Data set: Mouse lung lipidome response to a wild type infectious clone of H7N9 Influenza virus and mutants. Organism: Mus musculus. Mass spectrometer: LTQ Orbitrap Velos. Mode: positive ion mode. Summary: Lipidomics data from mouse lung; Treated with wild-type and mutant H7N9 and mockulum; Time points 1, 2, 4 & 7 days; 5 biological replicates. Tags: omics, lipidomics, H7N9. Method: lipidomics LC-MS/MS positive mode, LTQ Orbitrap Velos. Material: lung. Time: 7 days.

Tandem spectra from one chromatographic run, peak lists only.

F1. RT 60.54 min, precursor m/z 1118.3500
• 281.063 712
• 282.188 319
• 354.995 826
• 356.048 987
• 357.116 926
• 358.202 284
• 429.027 471
• 430.157 485
• 431.092 464
• 503.070 413
• 504.183 344
• 505.174 362
• 506.234 347
• 614.720 514
• 632.765 1000
• 956.897 318
• 1041.226 611
• 1055.513 468

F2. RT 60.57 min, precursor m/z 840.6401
• 184.025 899
• 185.088 18
• 524.436 11
• 525.533 13
• 556.449 12
• 654.742 30
• 655.653 1000
• 656.603 30
• 779.670 31
• 780.700 139
• 781.723 36
• 782.679 21
• 793.612 11
• 810.940 28
• 821.858 10
• 822.762 10

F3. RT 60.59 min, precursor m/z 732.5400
• 184.036 1000
• 184.785 36
• 339.317 21
• 340.290 24
• 341.365 23
• 364.273 54
• 365.297 78
• 366.282 39
• 367.373 16
• 369.432 18
• 392.321 69
• 393.312 117
• 394.339 75
• 591.665 842
• 592.533 20
• 676.392 41
• 714.688 76
• 715.710 14

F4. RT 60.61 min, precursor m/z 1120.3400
• 264.315 612
• 342.237 263
• 355.092 391
• 356.087 291
• 357.067 682
• 358.101 709
• 359.148 273
• 431.162 463
• 434.139 259
• 507.134 222
• 615.739 892
• 632.810 860
• 633.735 1000
• 634.806 799
• 795.824 402
• 957.917 609
• 1043.442 586
• 1057.392 515

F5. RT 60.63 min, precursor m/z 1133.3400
• 440.517 221
• 605.606 266
• 628.731 442
• 646.593 695
• 647.819 498
• 800.803 168
• 807.602 281
• 839.641 183
• 939.855 233
• 970.911 305
• 974.776 202
• 1030.889 157
• 1038.352 267
• 1076.303 172
• 1089.930 213
• 1108.631 242
• 1114.847 571
• 1115.912 1000

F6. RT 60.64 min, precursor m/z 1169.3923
• 281.170 51
• 515.469 51
• 855.225 74
• 917.992 67
• 958.873 64
• 1015.139 64
• 1069.880 287
• 1070.857 1000
• 1071.879 271
• 1076.735 47
• 1096.931 243
• 1110.687 63
• 1112.763 46
• 1114.857 53
• 1136.088 94
• 1138.239 56
• 1152.168 76
• 1153.075 226

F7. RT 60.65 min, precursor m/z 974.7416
• 412.310 33
• 577.581 80
• 614.746 42
• 632.888 118
• 650.875 94
• 673.677 38
• 717.047 35
• 835.717 37
• 836.763 50
• 838.845 70
• 893.852 138
• 894.711 37
• 899.164 49
• 911.839 151
• 929.951 78
• 939.635 55
• 956.796 1000
• 957.989 70

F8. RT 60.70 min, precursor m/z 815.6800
• 184.018 1000
• 185.031 207
• 185.986 47
• 796.754 148
• 797.836 192

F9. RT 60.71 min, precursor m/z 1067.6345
• 731.261 21
• 787.325 226
• 843.389 989
• 899.451 1000
• 955.513 880
• 1011.574 131

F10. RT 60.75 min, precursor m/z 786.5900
• 184.027 1000
• 185.008 35
• 524.494 12
• 601.605 40
• 602.572 44
• 603.606 16
• 644.660 12
• 645.665 81
• 675.349 12
• 725.758 37
• 726.609 326
• 727.608 136
• 728.562 12
• 731.357 306
• 767.773 35
• 768.743 52

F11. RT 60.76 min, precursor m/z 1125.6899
• 549.557 61
• 555.377 101
• 834.058 82
• 835.770 107
• 841.651 76
• 877.687 60
• 897.931 56
• 911.991 62
• 955.899 60
• 962.569 99
• 1066.206 87
• 1067.724 1000
• 1080.010 61
• 1081.170 90
• 1096.172 74
• 1107.673 665
• 1108.355 99
• 1109.063 114

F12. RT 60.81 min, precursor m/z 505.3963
• 221.069 164
• 222.015 125
• 223.148 142
• 281.041 804
• 282.058 304
• 283.077 863
• 313.303 125
• 343.030 170
• 417.057 449
• 442.300 175
• 445.431 123
• 447.377 214
• 459.451 142
• 460.354 476
• 486.578 114
• 487.574 1000
• 488.511 213
• 496.925 129

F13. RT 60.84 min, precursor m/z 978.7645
• 573.549 109
• 575.625 242
• 677.665 191
• 736.952 99
• 740.669 97
• 783.922 95
• 810.577 176
• 820.903 83
• 833.690 107
• 879.840 90
• 883.741 162
• 897.953 305
• 915.883 400
• 919.722 138
• 931.236 84
• 932.776 119
• 943.953 95
• 960.851 1000

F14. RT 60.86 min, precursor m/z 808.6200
• 184.073 47
• 294.319 33
• 390.349 79
• 391.653 26
• 392.332 1000
• 393.007 70
• 417.402 503
• 418.327 23
• 419.390 31
• 420.404 21
• 421.366 17
• 446.410 28
• 472.411 25
• 623.604 28
• 667.743 156
• 748.638 61
• 749.646 113
• 790.753 176

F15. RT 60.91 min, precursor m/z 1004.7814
• 400.386 128
• 549.898 135
• 623.778 119
• 624.624 459
• 625.626 1000
• 677.734 135
• 723.834 233
• 810.691 118
• 824.849 106
• 848.817 112
• 881.998 175
• 905.747 244
• 940.893 176
• 941.854 132
• 944.817 151
• 959.924 163
• 986.919 738
• 987.873 332

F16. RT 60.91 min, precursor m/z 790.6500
• 124.999 36
• 184.072 1000
• 185.076 233
• 186.077 122

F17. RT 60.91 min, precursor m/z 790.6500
• 183.997 1000
• 185.002 338
• 186.018 208
• 187.021 23
• 406.240 16
• 605.602 859
• 606.599 20
• 649.665 155
• 731.657 17
• 732.814 11
• 747.689 65
• 770.845 11
• 771.878 23
• 772.677 164
• 773.587 13

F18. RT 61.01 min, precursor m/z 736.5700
• 124.999 14
• 184.072 1000
• 185.076 268
• 186.076 104
• 264.266 32

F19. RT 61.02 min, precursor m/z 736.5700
• 184.051 1000
• 185.043 285
• 186.012 109
• 264.242 24
• 497.503 14
• 498.512 13
• 612.685 162
• 691.715 14

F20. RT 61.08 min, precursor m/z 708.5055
• 184.072 409
• 185.076 109
• 186.076 47
• 439.201 43
• 495.263 561
• 551.325 1000
• 607.387 633
• 663.449 147

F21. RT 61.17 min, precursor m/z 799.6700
• 184.036 1000
• 184.890 42
• 616.693 16
• 630.781 11
• 657.670 32
• 658.661 177
• 739.709 86
• 740.644 80
• 755.690 25
• 756.720 18
• 780.760 14
• 781.789 191

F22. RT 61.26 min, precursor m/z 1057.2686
• 266.971 281
• 324.994 294
• 341.090 539
• 343.131 301
• 355.128 1000
• 356.080 403
• 357.047 448
• 371.116 833
• 372.137 336
• 373.157 678
• 429.093 466
• 430.126 299
• 431.145 361
• 445.214 610
• 446.139 436
• 447.228 555
• 1040.000 360
• 1040.975 332

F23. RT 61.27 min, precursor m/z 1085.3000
• 339.320 302
• 341.127 376
• 355.017 602
• 356.177 340
• 371.102 467
• 372.098 187
• 429.175 253
• 445.098 306
• 446.083 314
• 459.361 252
• 461.284 335
• 481.287 252
• 601.544 221
• 603.604 910
• 605.724 198
• 629.549 272
• 1025.193 227
• 1067.059 1000

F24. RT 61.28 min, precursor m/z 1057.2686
• 250.933 171
• 266.990 253
• 281.077 415
• 282.112 218
• 325.045 163
• 341.095 673
• 342.054 191
• 355.064 1000
• 356.137 622
• 371.156 893
• 372.039 592
• 429.123 649
• 430.081 517
• 445.221 732
• 446.181 613
• 463.384 162
• 520.351 214
• 1039.148 154

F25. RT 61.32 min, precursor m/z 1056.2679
• 249.030 44
• 251.024 123
• 265.020 57
• 266.999 324
• 281.024 502
• 325.055 102
• 340.957 445
• 355.025 1000
• 371.048 975
• 415.050 53
• 429.104 582
• 445.091 926
• 503.158 201
• 519.219 236
• 667.023 61
• 996.688 42
• 1037.994 75
• 1039.248 36

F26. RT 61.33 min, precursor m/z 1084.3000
• 267.059 223
• 281.212 261
• 349.221 116
• 355.102 734
• 371.187 670
• 429.168 317
• 445.216 599
• 519.223 114
• 599.683 406
• 600.587 307
• 627.668 334
• 628.789 578
• 967.806 118
• 1025.550 206
• 1026.726 133
• 1029.153 158
• 1066.121 1000
• 1067.092 181

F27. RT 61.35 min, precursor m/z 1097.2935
• 341.067 275
• 483.524 282
• 666.747 209
• 714.600 257
• 750.579 218
• 791.775 326
• 809.690 312
• 812.998 203
• 823.275 455
• 835.698 751
• 891.479 383
• 913.395 208
• 926.871 280
• 1002.712 276
• 1037.810 539
• 1080.024 1000
• 1081.062 754
• 1081.822 406

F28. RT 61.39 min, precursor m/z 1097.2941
• 617.571 360
• 771.626 416
• 776.668 311
• 835.813 346
• 837.818 342
• 840.785 252
• 977.220 251
• 980.799 276
• 992.958 267
• 1035.328 331
• 1036.476 385
• 1053.888 249
• 1060.993 542
• 1065.062 428
• 1068.166 884
• 1078.840 827
• 1079.786 1000
• 1080.887 306

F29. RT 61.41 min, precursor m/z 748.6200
• 184.023 1000
• 184.998 35
• 186.047 11
• 364.234 137
• 385.272 61
• 605.707 13
• 606.793 13
• 607.682 129
• 624.637 17
• 637.280 21
• 703.646 17
• 705.570 13
• 730.712 27

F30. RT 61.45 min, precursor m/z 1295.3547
• 265.011 97
• 282.972 73
• 341.044 71
• 355.171 276
• 356.101 105
• 373.386 74
• 429.362 233
• 445.177 134
• 503.156 141
• 504.113 123
• 713.862 99
• 800.227 102
• 980.368 248
• 1145.139 158
• 1172.989 103
• 1245.380 289
• 1258.957 78
• 1261.204 1000

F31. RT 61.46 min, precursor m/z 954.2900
• 92.960 33
• 159.007 38
• 163.059 50
• 184.988 33
• 214.857 37
• 237.078 1000
• 237.948 35
• 238.078 262
• 239.074 185
• 254.774 33
• 311.099 62
• 401.714 36
• 453.344 36
• 570.678 35
• 702.347 42
• 757.760 35
• 765.809 40
• 878.832 39

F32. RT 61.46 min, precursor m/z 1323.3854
• 341.107 165
• 341.988 206
• 355.093 377
• 356.192 581
• 357.182 246
• 373.148 127
• 429.191 594
• 430.310 526
• 431.313 198
• 445.283 152
• 503.325 179
• 521.421 122
• 652.308 121
• 697.963 160
• 770.883 181
• 836.893 201
• 1260.684 302
• 1261.515 1000

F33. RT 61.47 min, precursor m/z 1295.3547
• 265.066 90
• 280.988 30
• 355.129 190
• 356.094 51
• 370.301 27
• 429.131 80
• 445.388 35
• 446.142 26
• 503.016 76
• 604.713 66
• 988.969 106
• 1058.382 66
• 1109.167 95
• 1234.168 51
• 1257.855 88
• 1260.363 1000
• 1277.412 185
• 1278.323 48

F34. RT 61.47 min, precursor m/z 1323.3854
• 281.092 338
• 327.002 111
• 341.040 341
• 342.121 109
• 355.118 648
• 356.247 303
• 372.073 133
• 429.235 295
• 430.200 289
• 445.159 153
• 503.060 138
• 504.243 286
• 577.271 125
• 579.028 120
• 632.723 126
• 959.154 96
• 1260.401 1000
• 1276.099 133

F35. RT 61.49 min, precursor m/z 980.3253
• 237.177 86
• 267.117 46
• 281.114 116
• 341.005 59
• 429.108 53
• 503.021 135
• 533.221 78
• 599.610 71
• 600.822 57
• 672.708 48
• 782.999 60
• 835.993 144
• 903.351 1000
• 919.984 97
• 921.905 54
• 937.569 86
• 962.112 106
• 962.910 79

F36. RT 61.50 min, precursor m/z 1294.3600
• 281.046 67
• 325.032 39
• 355.085 121
• 429.083 37
• 445.142 22
• 604.630 64
• 725.695 44
• 776.559 46
• 835.834 18
• 925.996 60
• 929.591 47
• 943.752 79
• 984.997 58
• 1040.218 45
• 1190.082 44
• 1243.675 48
• 1258.109 184
• 1259.496 1000

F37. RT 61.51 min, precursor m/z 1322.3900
• 267.017 88
• 281.125 293
• 324.995 305
• 341.168 510
• 355.236 893
• 369.146 176
• 371.377 97
• 429.106 1000
• 445.237 379
• 503.167 467
• 577.160 201
• 593.361 197
• 632.933 200
• 650.838 127
• 957.002 181
• 1012.845 108
• 1259.504 956
• 1304.139 84

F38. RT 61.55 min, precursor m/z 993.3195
• 491.691 913
• 615.696 358
• 657.872 362
• 663.652 246
• 737.480 361
• 782.661 259
• 812.746 336
• 831.041 574
• 832.268 563
• 853.644 718
• 857.820 559
• 867.841 447
• 887.856 407
• 909.046 299
• 934.560 365
• 938.597 424
• 976.251 1000
• 977.152 297

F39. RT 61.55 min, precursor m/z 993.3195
• 404.193 121
• 493.553 1000
• 494.204 181
• 547.561 181
• 603.723 122
• 615.475 291
• 626.379 117
• 654.257 138
• 762.464 157
• 797.830 307
• 829.932 479
• 851.829 150
• 869.719 156
• 883.067 199
• 898.027 172
• 933.670 194
• 974.926 509
• 975.967 229

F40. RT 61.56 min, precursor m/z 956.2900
• 237.051 76
• 238.169 43
• 239.080 54
• 240.129 16
• 312.088 10
• 609.347 12
• 611.351 13
• 683.338 22
• 685.310 28
• 899.556 119
• 900.552 135
• 905.307 18
• 906.504 117
• 907.335 1000

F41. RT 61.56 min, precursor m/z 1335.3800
• 670.200 377
• 725.535 1000
• 892.517 267
• 968.793 320
• 969.699 421
• 1029.092 414
• 1133.083 846

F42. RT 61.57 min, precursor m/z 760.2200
• 149.044 203
• 184.072 1000
• 221.083 141
• 281.049 215
• 282.050 89
• 283.047 112
• 299.060 300
• 300.060 118
• 301.057 150
• 341.016 99
• 355.068 119
• 357.065 99
• 359.026 142
• 361.024 119
• 415.034 100
• 416.034 84
• 417.032 160
• 431.084 85

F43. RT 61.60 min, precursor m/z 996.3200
• 367.359 180
• 414.354 142
• 429.088 227
• 653.332 115
• 688.702 189
• 749.780 110
• 813.725 1000
• 814.424 490
• 841.781 177
• 850.772 199
• 909.638 235
• 919.109 252
• 938.273 120
• 947.292 178
• 960.593 124
• 977.482 178
• 978.453 169
• 979.224 340

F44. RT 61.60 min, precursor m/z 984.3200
• 297.180 214
• 433.375 409
• 496.864 283
• 555.372 205
• 671.576 175
• 727.953 171
• 770.507 186
• 810.811 168
• 837.769 188
• 862.784 202
• 902.927 258
• 907.412 1000
• 924.808 466
• 925.995 239
• 927.907 180
• 952.688 258
• 966.024 448
• 967.161 230

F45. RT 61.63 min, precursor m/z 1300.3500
• 117.127 267
• 131.879 230
• 397.126 227
• 416.364 233
• 456.419 233
• 603.280 229
• 656.759 246
• 689.707 253
• 760.827 268
• 893.735 239
• 898.124 235
• 999.562 248
• 1038.589 304
• 1094.741 257
• 1115.031 296
• 1297.624 1000

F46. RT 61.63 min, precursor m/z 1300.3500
• 1299.439 468
• 1300.474 1000

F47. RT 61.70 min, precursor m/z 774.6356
• 184.053 1000
• 185.019 19
• 385.373 19
• 390.336 56
• 633.650 935
• 634.595 34
• 650.702 38
• 651.642 11
• 731.573 111
• 755.751 13
• 756.822 38

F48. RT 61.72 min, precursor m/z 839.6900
• 184.031 469
• 184.806 21
• 653.697 31
• 654.659 273
• 655.707 48
• 656.792 11
• 698.751 27
• 762.718 17
• 778.780 119
• 779.728 1000
• 780.697 322
• 781.699 14
• 792.688 29
• 821.826 150
• 822.724 13

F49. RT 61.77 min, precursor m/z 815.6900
• 184.087 1000
• 185.067 130
• 186.085 33
• 796.817 96
• 797.818 142

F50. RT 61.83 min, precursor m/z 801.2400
• 184.008 700
• 184.955 87
• 638.780 21
• 659.656 1000
• 660.657 511
• 661.492 19
• 676.564 11
• 677.631 26
• 703.693 12
• 741.513 86
• 742.525 42
• 757.685 75
• 758.638 27
• 782.730 112
• 783.820 91
• 784.780 14

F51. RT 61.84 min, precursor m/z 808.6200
• 184.052 34
• 294.341 19
• 322.377 16
• 389.366 346
• 390.277 36
• 392.325 526
• 393.183 18
• 417.417 255
• 418.317 12
• 420.363 1000
• 421.079 56
• 446.403 17
• 512.447 12
• 623.625 25
• 667.707 96
• 748.698 36
• 749.610 96
• 790.704 209

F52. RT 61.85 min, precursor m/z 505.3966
• 281.001 399
• 282.072 180
• 283.135 519
• 323.326 110
• 343.212 167
• 417.134 443
• 418.208 103
• 426.993 132
• 431.467 195
• 445.327 327
• 447.403 206
• 460.282 1000
• 461.056 115
• 463.747 173
• 469.539 228
• 473.385 100
• 486.663 178
• 488.403 352

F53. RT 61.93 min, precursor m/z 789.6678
• 184.037 1000
• 185.018 227
• 185.991 81
• 294.329 10
• 322.393 14
• 605.701 96
• 649.609 82
• 731.715 23
• 747.584 81
• 771.813 45
• 772.742 117

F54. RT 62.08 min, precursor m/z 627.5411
• 194.969 15
• 199.118 10
• 203.102 52
• 241.210 10
• 269.191 58
• 271.198 11
• 278.211 11
• 285.182 59
• 287.295 10
• 341.269 1000
• 343.304 37
• 395.344 14
• 564.496 35
• 569.440 15
• 582.609 30
• 608.634 97
• 609.611 199
• 610.614 14

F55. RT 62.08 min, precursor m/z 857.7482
• 104.107 59
• 104.992 80
• 120.966 68
• 146.981 69
• 152.986 49
• 164.007 95
• 168.139 47
• 184.072 1000
• 185.076 93
• 195.033 56
• 305.979 118
• 306.978 77
• 397.129 44
• 439.370 49
• 571.822 43
• 674.511 57
• 716.600 105
• 770.476 174

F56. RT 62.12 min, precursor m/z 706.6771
• 184.009 1000
• 367.258 24
• 407.328 389
• 409.337 400
• 411.393 42
• 433.362 73
• 454.255 34
• 565.654 52
• 573.650 56
• 579.417 78
• 580.457 334
• 601.545 556
• 602.417 29
• 630.743 47
• 648.727 94
• 671.658 78
• 688.737 99
• 689.613 524

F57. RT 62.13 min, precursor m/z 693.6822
• 184.104 81
• 339.295 58
• 436.433 73
• 437.445 121
• 454.467 79
• 455.489 98
• 552.647 257
• 566.496 62
• 567.479 70
• 581.269 86
• 594.566 94
• 633.598 60
• 647.680 72
• 648.715 383
• 649.629 114
• 658.643 518
• 675.653 1000
• 676.638 588

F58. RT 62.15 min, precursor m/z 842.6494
• 183.953 460
• 184.985 58
• 186.082 28
• 194.908 114
• 630.677 75
• 648.738 33
• 655.580 84
• 656.639 75
• 657.627 1000
• 701.688 36
• 757.729 54
• 781.796 30
• 782.709 65
• 783.682 109
• 784.749 110
• 810.750 35
• 824.012 64
• 824.793 154

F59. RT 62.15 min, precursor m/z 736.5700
• 98.984 12
• 124.999 67
• 184.072 1000
• 185.076 250
• 186.076 112
• 264.267 16

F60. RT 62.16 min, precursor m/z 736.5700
• 184.035 1000
• 184.987 307
• 186.005 125
• 497.437 11
• 498.427 11
• 551.603 13
• 612.649 76
• 673.650 17
• 691.543 248
• 718.718 34
